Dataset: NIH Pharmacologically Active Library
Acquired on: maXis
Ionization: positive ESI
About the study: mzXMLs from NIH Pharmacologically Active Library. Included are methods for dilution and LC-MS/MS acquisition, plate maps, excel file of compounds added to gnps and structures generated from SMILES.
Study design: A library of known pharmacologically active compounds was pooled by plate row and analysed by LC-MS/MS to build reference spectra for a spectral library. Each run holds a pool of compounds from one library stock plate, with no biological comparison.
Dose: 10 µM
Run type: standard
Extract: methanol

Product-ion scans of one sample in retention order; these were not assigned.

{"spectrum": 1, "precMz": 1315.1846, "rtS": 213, "msms": {"202.1303": 13,"248.0866": 13,"248.8803": 18,"262.1188": 19,"336.8090": 19,"341.2469": 12,"392.3863": 19,"394.1471": 100,"395.1545": 12,"396.1604": 13,"413.9200": 14,"484.0106": 17,"490.2394": 15,"580.0900": 14,"640.8418": 19,"823.9713": 15,"865.7888": 14,"998.4384": 19}}

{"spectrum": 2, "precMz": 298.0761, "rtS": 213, "msms": {"104.0492": 54,"107.0143": 34,"114.0363": 61,"132.0441": 53,"133.0252": 63,"136.0413": 36,"137.0233": 89,"141.0652": 29,"142.0293": 62,"159.0901": 31,"160.0485": 36,"161.0228": 100,"170.0252": 52,"185.0974": 48,"188.0342": 47,"205.2608": 35,"217.0126": 32,"255.0599": 30}}

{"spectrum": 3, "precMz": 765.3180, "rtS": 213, "msms": {"64.0497": 18,"159.8391": 20,"234.1714": 13,"240.1256": 13,"249.0721": 14,"265.0444": 13,"285.7666": 17,"296.1753": 15,"316.0632": 21,"342.0380": 13,"372.1495": 16,"378.0007": 16,"394.1455": 100,"395.1498": 21,"421.2206": 14,"432.2637": 20,"520.0007": 20,"743.8491": 13}}

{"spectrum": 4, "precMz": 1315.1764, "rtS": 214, "msms": {"226.9458": 13,"262.1024": 10,"263.0263": 17,"372.1649": 12,"393.0492": 14,"394.1473": 100,"395.1508": 20,"445.2874": 13,"595.9686": 17,"773.0906": 11,"789.1382": 12,"797.0300": 10,"817.5344": 13,"851.8436": 11,"925.9236": 12,"945.2765": 11,"1146.4556": 14,"1266.5563": 10}}

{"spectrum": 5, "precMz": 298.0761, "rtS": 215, "msms": {"104.0472": 37,"106.0756": 21,"109.0271": 32,"114.0346": 100,"117.0349": 21,"126.9658": 22,"132.0419": 56,"136.0410": 40,"137.0230": 44,"142.0288": 33,"160.0360": 46,"161.0268": 35,"162.0568": 39,"170.0246": 49,"188.0302": 37,"208.9443": 22,"252.0653": 24,"280.0626": 21}}

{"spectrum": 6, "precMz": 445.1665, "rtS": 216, "msms": {"98.0581": 50,"117.0627": 47,"137.0217": 46,"145.0788": 49,"154.0524": 45,"168.9199": 74,"202.1106": 50,"223.0758": 49,"228.0595": 46,"239.0666": 49,"256.2660": 54,"269.0905": 100,"284.2009": 52,"285.0808": 61,"305.1720": 51,"313.9437": 62,"398.0206": 55,"410.1215": 46}}

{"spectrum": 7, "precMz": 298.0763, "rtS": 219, "msms": {"105.0704": 43,"114.0340": 100,"115.0602": 16,"123.9021": 15,"132.0438": 46,"133.0260": 42,"135.0447": 17,"136.0390": 25,"137.0214": 48,"142.0300": 54,"145.0238": 17,"150.0899": 51,"160.0378": 86,"161.0947": 15,"162.0580": 17,"163.0414": 22,"170.0269": 24,"188.0343": 26}}

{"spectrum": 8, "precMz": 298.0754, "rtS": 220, "msms": {"91.0553": 44,"114.0347": 33,"116.0549": 39,"128.0480": 24,"132.0434": 57,"134.0361": 31,"135.0477": 31,"136.0430": 33,"137.0223": 63,"142.0296": 100,"143.0325": 31,"160.0389": 26,"161.0212": 34,"162.0615": 38,"170.0246": 36,"188.0315": 79,"235.0615": 22,"270.0719": 34}}

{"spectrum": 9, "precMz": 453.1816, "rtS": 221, "msms": {"118.0640": 13,"131.8801": 16,"145.0776": 13,"148.0957": 13,"159.0938": 100,"160.0915": 37,"172.0983": 14,"173.0840": 12,"175.1046": 13,"197.9895": 15,"202.1317": 53,"203.1305": 24,"212.7617": 15,"222.9844": 14,"266.0947": 37,"316.0384": 16,"341.2617": 14,"365.0993": 16}}

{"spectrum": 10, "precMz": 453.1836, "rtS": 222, "msms": {"100.0806": 18,"117.0583": 18,"121.0759": 22,"130.0647": 18,"131.0574": 31,"146.0826": 19,"149.1049": 22,"159.0918": 54,"160.0985": 35,"161.1046": 27,"173.1035": 19,"174.7901": 26,"185.0674": 22,"193.2322": 19,"200.0879": 20,"202.1345": 100,"203.1360": 27,"266.0900": 32}}

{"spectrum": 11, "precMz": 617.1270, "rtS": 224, "msms": {"88.9762": 15,"104.8796": 13,"160.0454": 14,"188.9923": 12,"216.0167": 17,"224.1330": 14,"225.0290": 14,"225.8256": 13,"262.0200": 22,"270.0609": 14,"280.0308": 25,"320.0526": 100,"321.0567": 41,"322.0529": 19,"326.0526": 39,"326.0839": 19,"327.0472": 17,"375.7709": 13}}

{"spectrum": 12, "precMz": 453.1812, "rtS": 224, "msms": {"72.0180": 8,"85.1013": 9,"113.0366": 8,"130.0602": 9,"131.0608": 10,"145.0775": 13,"159.0906": 100,"160.0997": 15,"162.0990": 9,"173.1156": 9,"181.0498": 9,"201.0847": 9,"202.1020": 10,"202.1350": 23,"203.1359": 14,"243.9845": 8,"266.0983": 13,"382.0043": 9}}

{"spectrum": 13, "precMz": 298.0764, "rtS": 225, "msms": {"104.0500": 35,"105.0361": 13,"114.0344": 100,"115.0370": 19,"117.0332": 10,"132.0444": 55,"133.0292": 38,"136.0396": 23,"137.0247": 91,"142.0278": 72,"160.0389": 59,"161.0229": 26,"162.0548": 27,"163.0523": 9,"170.0239": 41,"171.0281": 13,"188.0346": 45,"270.0778": 11}}

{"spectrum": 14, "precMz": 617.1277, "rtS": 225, "msms": {"107.0451": 26,"133.0850": 29,"207.0093": 26,"211.0522": 28,"225.0068": 37,"232.0107": 26,"304.1158": 32,"320.0525": 100,"321.0607": 25,"326.0415": 53,"326.1953": 31,"332.0373": 28,"334.9923": 29,"335.0499": 37,"411.9260": 24,"525.0092": 28,"537.2604": 27,"582.3066": 36}}

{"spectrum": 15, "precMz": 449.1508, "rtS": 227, "msms": {"101.8947": 37,"131.0558": 22,"132.0835": 23,"133.0819": 31,"144.0712": 30,"145.0782": 100,"159.0894": 62,"171.0866": 22,"173.1057": 91,"200.0840": 26,"202.1326": 62,"221.8978": 22,"227.0805": 25,"227.9391": 25,"266.1047": 47,"350.9959": 23,"406.0575": 23,"409.9611": 33}}

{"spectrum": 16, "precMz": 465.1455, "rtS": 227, "msms": {"100.9367": 15,"117.0584": 52,"118.0640": 15,"128.9956": 15,"133.0713": 16,"143.0721": 13,"144.0758": 14,"145.0760": 100,"146.0753": 13,"150.0909": 13,"158.9781": 15,"174.0804": 17,"179.7960": 13,"188.0496": 14,"208.0983": 27,"232.0168": 14,"332.2224": 14,"396.0591": 17}}

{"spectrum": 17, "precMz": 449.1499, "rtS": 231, "msms": {"66.0562": 13,"75.0387": 16,"91.0706": 15,"131.0747": 14,"141.9318": 19,"145.0753": 100,"147.0948": 30,"153.0535": 17,"159.0919": 62,"162.9848": 17,"168.0907": 13,"173.1054": 38,"174.1122": 31,"199.0721": 15,"202.1327": 35,"266.1022": 15,"296.1678": 15,"314.8651": 15}}

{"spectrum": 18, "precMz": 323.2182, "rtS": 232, "msms": {"86.1233": 5,"91.0533": 7,"97.9340": 6,"111.0751": 6,"124.1098": 6,"141.9625": 5,"142.1232": 100,"143.1238": 14,"148.8426": 6,"153.0656": 7,"155.0889": 8,"165.0687": 17,"167.0715": 5,"170.8654": 7,"181.0820": 6,"182.0957": 35,"183.1016": 5,"198.9315": 6}}

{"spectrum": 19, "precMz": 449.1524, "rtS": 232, "msms": {"108.8670": 15,"118.0791": 21,"131.0614": 24,"131.9372": 19,"141.0935": 15,"145.0748": 100,"155.8905": 16,"159.0866": 39,"162.0661": 16,"171.0971": 14,"173.1069": 38,"183.0666": 15,"196.1008": 17,"202.1343": 47,"217.0799": 20,"218.1045": 14,"232.8938": 14,"296.1563": 20}}

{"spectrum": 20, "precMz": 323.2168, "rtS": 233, "msms": {"81.0131": 10,"98.1034": 21,"124.1103": 16,"139.9704": 9,"142.1216": 100,"143.1220": 31,"156.8761": 4,"165.0696": 14,"177.1928": 10,"181.0900": 15,"182.0985": 36,"185.9186": 15,"211.1448": 19,"213.0433": 12,"226.9486": 21,"229.2029": 9,"231.1777": 15,"278.9939": 13}}

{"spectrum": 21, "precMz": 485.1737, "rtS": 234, "msms": {"150.9235": 22,"162.0762": 26,"166.0299": 29,"177.0868": 24,"190.0725": 26,"191.2096": 23,"193.1271": 24,"196.0088": 23,"202.0878": 29,"202.1275": 24,"203.1190": 23,"232.0744": 21,"233.1094": 48,"235.1010": 22,"261.0974": 100,"337.1048": 24,"406.2902": 22,"426.8185": 22}}

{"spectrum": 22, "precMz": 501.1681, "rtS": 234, "msms": {"133.1011": 48,"144.0641": 39,"146.0801": 55,"173.1081": 65,"174.0777": 44,"184.1264": 47,"216.8922": 46,"245.1073": 40,"277.1035": 41,"316.1881": 49,"338.7476": 40,"342.3654": 42,"346.0653": 39,"368.2089": 41,"380.2053": 39,"427.2585": 43,"429.2771": 100,"438.1092": 39}}

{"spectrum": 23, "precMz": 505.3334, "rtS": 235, "msms": {"120.0424": 29,"189.7731": 37,"225.1414": 27,"244.1449": 33,"294.0724": 27,"303.1658": 34,"333.9661": 28,"336.0134": 33,"347.1969": 30,"354.2065": 31,"358.2070": 34,"378.2212": 34,"382.2808": 28,"385.2426": 44,"385.2831": 30,"386.2447": 31,"412.2496": 32,"429.2689": 100}}

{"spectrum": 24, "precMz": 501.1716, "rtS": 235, "msms": {"122.0605": 99,"135.8848": 52,"145.1100": 61,"146.0754": 58,"173.1032": 81,"178.0665": 100,"198.9063": 47,"201.0905": 46,"229.1127": 54,"277.0877": 60,"307.2583": 57,"331.1823": 49,"335.1711": 54,"385.2361": 53,"400.2793": 47,"413.2564": 53,"429.2723": 53,"465.1167": 49}}

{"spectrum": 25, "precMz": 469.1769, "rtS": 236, "msms": {"121.0060": 23,"147.0972": 17,"148.0522": 25,"158.0976": 16,"160.0456": 20,"173.1051": 17,"175.0851": 100,"176.0856": 25,"202.1346": 21,"208.0948": 24,"217.9079": 18,"218.1274": 38,"219.1318": 24,"220.1346": 19,"285.9585": 16,"296.8848": 17,"308.8373": 17,"396.0420": 25}}

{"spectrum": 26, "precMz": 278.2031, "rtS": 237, "msms": {"98.0954": 5,"111.0683": 100,"112.1143": 7,"134.0952": 8,"136.0755": 14,"137.0836": 19,"139.1030": 4,"140.1063": 5,"150.0914": 7,"151.1021": 9,"152.1076": 17,"154.1244": 10,"207.1155": 6,"209.1264": 5,"235.1446": 5,"262.1641": 5,"263.1735": 8,"276.1794": 9}}

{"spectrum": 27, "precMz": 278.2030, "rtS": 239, "msms": {"98.0955": 17,"103.0524": 10,"111.0686": 100,"112.0767": 6,"112.1120": 5,"134.0988": 8,"137.0841": 32,"138.0903": 9,"140.1077": 9,"150.0921": 10,"151.0983": 22,"152.1060": 26,"153.1115": 6,"209.1304": 9,"235.1441": 5,"262.1642": 10,"263.1725": 14,"276.1847": 18}}

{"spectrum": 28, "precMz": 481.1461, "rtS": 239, "msms": {"62.9616": 11,"93.0354": 11,"117.0572": 10,"120.0140": 11,"125.9375": 11,"143.9926": 10,"145.0750": 100,"146.0793": 21,"159.0952": 9,"159.1127": 9,"162.0307": 11,"172.0995": 15,"173.1073": 38,"174.1094": 17,"202.1256": 10,"208.0991": 10,"249.0940": 11,"261.1041": 24}}

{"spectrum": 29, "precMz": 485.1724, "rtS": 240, "msms": {"138.0346": 8,"146.0778": 9,"147.0875": 7,"148.0537": 13,"159.0944": 7,"162.0766": 8,"174.0736": 7,"176.0521": 8,"200.0870": 7,"204.0414": 11,"204.0808": 19,"205.0847": 9,"214.0935": 7,"232.0768": 12,"233.1085": 8,"245.1009": 6,"261.1023": 100,"262.1064": 23}}

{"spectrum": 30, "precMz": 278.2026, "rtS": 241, "msms": {"111.0701": 100,"122.0921": 29,"134.0950": 27,"137.1032": 22,"139.8811": 21,"152.1053": 37,"158.0901": 23,"163.0685": 21,"167.0780": 27,"177.1373": 21,"218.9373": 22,"221.9099": 29,"223.1368": 24,"236.9388": 30,"239.2021": 21,"249.1725": 22,"264.1702": 20,"270.1820": 28}}

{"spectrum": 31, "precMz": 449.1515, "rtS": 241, "msms": {"96.9693": 7,"117.0587": 13,"118.0669": 24,"134.0558": 11,"135.0832": 8,"144.0690": 7,"145.0758": 100,"146.0802": 21,"149.0273": 10,"159.0932": 72,"172.0957": 9,"173.1073": 61,"174.1092": 9,"197.0922": 12,"200.0840": 11,"202.1345": 44,"223.0777": 10,"296.1645": 12}}

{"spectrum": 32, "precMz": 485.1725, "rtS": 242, "msms": {"56.9997": 13,"96.0795": 11,"138.0294": 10,"148.0543": 19,"159.0939": 10,"166.0273": 16,"173.1111": 12,"174.0694": 19,"176.0825": 17,"186.0655": 11,"200.1020": 11,"204.0503": 20,"204.0823": 16,"232.0763": 15,"233.1091": 30,"261.1026": 100,"262.1052": 32,"421.2012": 13}}

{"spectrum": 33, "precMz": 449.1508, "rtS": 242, "msms": {"48.0613": 7,"54.0501": 6,"117.0561": 17,"119.0695": 5,"137.9597": 5,"145.0752": 100,"146.0808": 8,"147.0871": 5,"159.0916": 48,"173.1063": 62,"174.1074": 8,"196.0979": 5,"200.0835": 13,"200.0904": 7,"202.1328": 39,"223.0688": 5,"229.1228": 8,"276.8902": 5}}

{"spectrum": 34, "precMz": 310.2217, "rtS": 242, "msms": {"91.0552": 13,"105.0708": 20,"107.0515": 24,"116.0720": 14,"119.0885": 10,"120.0902": 10,"128.0659": 12,"133.9774": 10,"145.0667": 12,"147.0802": 100,"168.0827": 13,"170.0105": 12,"180.0896": 13,"192.0223": 10,"212.1350": 11,"213.0404": 12,"252.9503": 12,"258.9074": 11}}

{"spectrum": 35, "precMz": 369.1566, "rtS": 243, "msms": {"112.1127": 100,"113.1169": 11,"148.8158": 12,"152.1413": 22,"153.1467": 11,"154.1261": 15,"156.8909": 11,"158.9772": 21,"183.1845": 21,"207.7745": 13,"216.1306": 12,"220.0132": 12,"252.1215": 11,"286.9382": 13,"299.0901": 11,"300.0614": 12,"310.0131": 12,"369.1529": 33}}

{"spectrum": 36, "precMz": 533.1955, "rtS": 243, "msms": {"148.0558": 31,"148.1077": 39,"154.0869": 100,"159.0908": 41,"161.0990": 30,"166.0261": 31,"173.1086": 31,"173.1309": 32,"188.1013": 38,"190.0663": 55,"244.0962": 29,"254.1701": 32,"275.1177": 46,"276.1123": 37,"277.0977": 54,"309.1274": 44,"311.1284": 37,"435.2207": 38}}

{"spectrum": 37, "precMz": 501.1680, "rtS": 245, "msms": {"130.0646": 10,"142.1260": 9,"145.0427": 11,"145.0763": 100,"146.1017": 10,"147.0958": 14,"148.0568": 10,"159.0905": 18,"172.0966": 9,"173.1070": 39,"174.1113": 22,"189.0825": 12,"217.1157": 12,"218.1102": 12,"245.1140": 13,"261.1049": 11,"315.9636": 11,"417.1125": 11}}

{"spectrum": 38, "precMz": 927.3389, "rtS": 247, "msms": {"182.0770": 24,"183.0953": 24,"205.0554": 23,"267.1188": 24,"269.1210": 26,"409.1880": 28,"410.2032": 29,"411.1896": 100,"412.1955": 32,"413.2037": 40,"415.1829": 26,"475.1666": 51,"479.1657": 48,"621.8094": 24,"653.0979": 26,"672.1716": 25,"709.9116": 26,"924.0217": 33}}

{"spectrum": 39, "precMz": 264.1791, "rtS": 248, "msms": {"105.0693": 13,"115.0558": 26,"117.0716": 17,"120.9762": 13,"153.0704": 19,"155.0859": 34,"156.0919": 16,"158.0950": 14,"178.0792": 28,"190.0751": 18,"191.0850": 100,"192.0933": 25,"202.0794": 22,"203.0860": 13,"204.0898": 17,"205.0976": 25,"219.1097": 20,"233.1276": 17}}

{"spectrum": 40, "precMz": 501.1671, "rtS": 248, "msms": {"122.0607": 100,"123.0660": 24,"140.0552": 24,"145.0747": 26,"146.0874": 32,"159.0896": 25,"162.0711": 24,"202.0624": 24,"203.0765": 24,"210.9626": 28,"217.1107": 27,"245.1100": 29,"277.0989": 48,"277.1950": 31,"278.1014": 35,"282.1544": 31,"371.8192": 29,"444.8420": 25}}

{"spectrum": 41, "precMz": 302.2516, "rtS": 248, "msms": {"52.9713": 10,"98.0971": 100,"99.0941": 20,"130.9378": 15,"137.8873": 18,"138.9715": 8,"148.9373": 17,"154.9873": 24,"172.1087": 17,"184.1129": 19,"194.9403": 13,"198.1238": 17,"202.1699": 20,"209.9146": 11,"213.0346": 24,"244.9336": 13,"284.2268": 18,"300.2237": 17}}

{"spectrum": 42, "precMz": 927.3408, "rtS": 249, "msms": {"107.9634": 28,"184.0940": 26,"229.1005": 29,"238.9557": 25,"251.0956": 26,"269.1065": 49,"269.1407": 28,"379.4141": 27,"411.1964": 100,"412.2039": 49,"475.1589": 77,"477.1212": 29,"494.8109": 25,"500.0132": 29,"789.9988": 29,"790.9949": 26,"923.0095": 49,"924.9904": 26}}

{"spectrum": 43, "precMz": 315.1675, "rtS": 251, "msms": {"66.8919": 8,"93.8627": 8,"113.1086": 8,"115.1092": 8,"126.0112": 9,"141.0699": 15,"165.0687": 55,"165.9223": 9,"166.0769": 100,"167.0815": 19,"169.0725": 7,"183.0693": 7,"193.0727": 12,"201.0476": 90,"202.0481": 12,"203.0424": 27,"204.0477": 13,"290.0114": 8}}

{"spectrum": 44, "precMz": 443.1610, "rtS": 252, "msms": {"132.0699": 9,"133.0736": 11,"134.0948": 10,"148.0562": 51,"151.8590": 9,"158.0950": 11,"159.0935": 100,"161.9977": 10,"162.0382": 9,"172.1034": 10,"175.1192": 9,"202.1020": 9,"202.1344": 21,"227.1466": 12,"263.9437": 10,"266.0916": 11,"277.8980": 10,"284.1336": 9}}

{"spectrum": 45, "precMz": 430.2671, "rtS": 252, "msms": {"75.9638": 8,"82.1132": 8,"91.0559": 15,"118.9154": 9,"121.0654": 100,"122.0670": 17,"133.9175": 8,"145.0770": 20,"146.0513": 8,"148.9932": 8,"149.0968": 74,"150.0975": 12,"165.0565": 13,"173.1064": 9,"174.1172": 8,"238.0705": 9,"257.7495": 8,"378.8406": 8}}

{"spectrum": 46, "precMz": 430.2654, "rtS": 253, "msms": {"48.0434": 6,"118.0685": 8,"119.0523": 8,"121.0655": 100,"122.0706": 14,"145.0761": 86,"146.0842": 10,"149.0978": 53,"150.0999": 9,"162.0611": 6,"164.8755": 9,"165.0502": 9,"167.0652": 7,"172.1016": 7,"173.1064": 32,"266.8685": 6,"285.1714": 7,"289.8962": 7}}

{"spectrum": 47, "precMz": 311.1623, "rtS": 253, "msms": {"81.0580": 32,"85.9812": 35,"98.0956": 55,"112.1188": 33,"121.0607": 34,"139.0725": 39,"144.1455": 38,"155.0518": 40,"155.0816": 36,"180.0800": 81,"194.0439": 38,"199.0430": 30,"211.1276": 29,"212.0526": 100,"223.0439": 35,"236.0567": 55,"238.0647": 35,"267.9360": 29}}

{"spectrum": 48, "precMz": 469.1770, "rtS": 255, "msms": {"98.9788": 11,"147.0937": 38,"159.0931": 100,"160.0955": 26,"161.1023": 11,"174.1026": 13,"175.1263": 11,"187.0141": 10,"198.9597": 10,"202.1339": 59,"203.1387": 12,"213.0807": 24,"217.1152": 19,"245.1034": 14,"271.0203": 12,"314.9003": 12,"331.9145": 10,"337.0541": 12}}

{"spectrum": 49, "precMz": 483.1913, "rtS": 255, "msms": {"45.0216": 8,"53.9493": 10,"126.9357": 9,"131.0609": 9,"133.0668": 9,"144.0022": 9,"145.0238": 9,"145.0765": 13,"159.0916": 100,"160.0904": 9,"185.1001": 9,"200.0866": 10,"202.1345": 73,"203.1352": 19,"259.0853": 13,"266.0959": 20,"328.9731": 10,"358.8516": 10}}

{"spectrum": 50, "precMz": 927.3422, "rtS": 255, "msms": {"94.9146": 23,"181.0760": 23,"195.0794": 26,"260.8843": 22,"270.1116": 23,"405.9538": 25,"411.1950": 100,"411.6519": 25,"412.2045": 22,"417.9343": 25,"475.1514": 47,"678.9539": 25,"775.2838": 30,"779.1234": 23,"789.9997": 24,"883.0512": 24,"923.0231": 80,"923.4969": 24}}

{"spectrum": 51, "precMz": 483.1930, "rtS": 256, "msms": {"52.9583": 23,"114.1078": 24,"126.0976": 18,"145.0753": 16,"148.0580": 22,"159.0937": 100,"160.0979": 27,"174.1040": 20,"178.0550": 20,"180.0871": 18,"202.1343": 83,"229.1127": 19,"241.1143": 18,"245.1612": 17,"253.9518": 18,"261.1526": 18,"263.8565": 17,"266.0972": 29}}

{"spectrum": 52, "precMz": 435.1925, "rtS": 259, "msms": {"77.0851": 9,"78.8760": 10,"82.9830": 10,"131.0615": 17,"159.0919": 100,"160.0963": 30,"170.0963": 11,"173.1067": 10,"174.0752": 10,"182.0965": 18,"202.1346": 76,"203.1366": 24,"211.1239": 23,"215.0961": 16,"215.1197": 9,"266.0972": 12,"306.8152": 10,"349.1863": 10}}

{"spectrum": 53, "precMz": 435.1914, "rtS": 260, "msms": {"98.9848": 33,"131.0519": 32,"131.0747": 46,"159.0922": 47,"160.0881": 81,"173.1043": 30,"182.0558": 30,"182.0975": 29,"185.0585": 41,"186.0716": 92,"187.0714": 30,"202.1345": 100,"215.0981": 37,"233.9767": 37,"242.1851": 31,"266.0939": 64,"274.1883": 30,"347.1999": 33}}

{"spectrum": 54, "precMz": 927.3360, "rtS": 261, "msms": {"183.0903": 14,"190.1052": 8,"218.0726": 9,"229.1100": 15,"248.9153": 8,"269.1076": 16,"320.0710": 8,"356.8978": 9,"362.9353": 8,"411.1958": 100,"412.1970": 39,"449.2192": 7,"475.1576": 70,"476.1585": 22,"477.1562": 12,"493.1726": 8,"923.0098": 11,"923.9937": 8}}

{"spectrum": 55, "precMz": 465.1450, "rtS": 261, "msms": {"117.0555": 19,"145.0780": 100,"149.0761": 25,"150.0326": 18,"159.0875": 21,"172.0959": 23,"173.1093": 47,"174.1091": 27,"252.1348": 20,"268.0904": 23,"274.0862": 19,"279.1241": 20,"280.9226": 23,"295.2105": 24,"301.7885": 20,"319.2490": 20,"401.1695": 25,"403.2039": 19}}

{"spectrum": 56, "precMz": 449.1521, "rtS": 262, "msms": {"117.0583": 10,"130.0635": 6,"131.0621": 8,"132.0795": 4,"145.0764": 85,"146.0789": 5,"147.0905": 13,"159.0922": 100,"173.1071": 42,"174.1072": 8,"175.1207": 7,"185.0660": 6,"200.0879": 20,"202.1333": 67,"213.0846": 9,"229.1113": 10,"266.0961": 13,"387.1961": 7}}

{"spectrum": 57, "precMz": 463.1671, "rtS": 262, "msms": {"101.1068": 9,"117.0641": 20,"130.0649": 9,"134.0789": 13,"145.0754": 100,"146.0792": 9,"146.0932": 15,"147.0707": 12,"156.0697": 9,"171.0972": 9,"172.0966": 14,"173.1077": 74,"174.1131": 26,"184.9350": 9,"210.1311": 9,"213.0029": 10,"324.7738": 10,"399.2050": 11}}

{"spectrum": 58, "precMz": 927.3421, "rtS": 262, "msms": {"181.0712": 6,"183.0859": 6,"183.1476": 4,"208.8924": 4,"229.1139": 5,"234.2750": 4,"269.1041": 13,"322.2358": 4,"411.1935": 100,"412.1990": 54,"413.1969": 9,"475.1571": 54,"476.1640": 26,"477.1505": 7,"477.1670": 5,"478.1630": 4,"923.0319": 5,"924.0209": 5}}

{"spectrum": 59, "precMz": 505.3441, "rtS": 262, "msms": {"101.9531": 81,"171.0946": 78,"172.0906": 59,"175.0693": 69,"176.9335": 79,"186.0762": 79,"202.1305": 81,"213.1278": 100,"217.1096": 74,"218.1077": 90,"243.0902": 83,"245.1181": 78,"247.1191": 62,"252.1315": 65,"287.9713": 67,"304.9637": 91,"324.2324": 64,"460.2749": 60}}

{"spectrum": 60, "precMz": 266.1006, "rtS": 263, "msms": {"62.8937": 20,"93.0604": 15,"117.0586": 29,"119.0631": 16,"129.0567": 14,"129.0725": 14,"131.0580": 95,"132.0616": 20,"133.0737": 15,"146.0700": 62,"147.0730": 15,"157.0682": 15,"159.0926": 100,"160.0984": 16,"174.1042": 16,"175.1298": 16,"202.1306": 42,"260.8263": 16}}
